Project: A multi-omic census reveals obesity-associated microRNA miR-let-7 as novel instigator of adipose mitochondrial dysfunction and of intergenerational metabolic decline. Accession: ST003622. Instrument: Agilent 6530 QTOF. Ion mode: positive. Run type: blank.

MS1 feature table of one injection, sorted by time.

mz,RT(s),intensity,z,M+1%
281.245,433,1.1e3,-,-
941.696,433,7.6e2,-,-
328.385,433,7.7e2,-,-
447.341,434,2.0e3,-,-
258.243,434,2.0e3,-,-
484.384,434,1.8e3,-,-
273.167,434,1.3e3,-,-
332.328,434,9.2e2,-,-
488.353,434,8.7e2,-,-
481.246,434,8.0e2,-,-
440.356,434,3.4e3,-,-
447.346,434,2.3e3,-,-
445.316,434,1.9e3,-,-
444.329,434,1.9e3,-,-
489.346,434,1.1e3,-,-
341.281,434,1.0e3,-,-
435.334,434,1.0e3,-,-
896.464,434,8.5e2,-,-
327.202,434,7.8e2,-,-
551.370,434,7.8e2,-,-
358.263,434,7.5e2,-,-
162.905,434,9.9e2,-,-
287.148,434,7.8e2,-,-
406.281,435,3.0e3,-,-
743.423,435,1.8e3,-,-
129.018,435,1.4e3,-,-
281.173,435,9.1e2,-,-
260.157,435,8.3e2,-,-
369.248,435,8.2e2,-,-
140.994,435,8.2e2,-,-
182.984,435,7.8e2,-,-
401.286,435,3.4e3,1,30
185.081,435,2.0e3,-,-
716.124,435,1.2e3,-,-
271.154,435,9.1e2,-,-
397.327,435,8.3e2,-,-
304.300,435,7.8e2,-,-
308.280,435,2.2e3,-,-
273.165,435,8.9e2,-,-
448.346,435,8.4e2,-,-
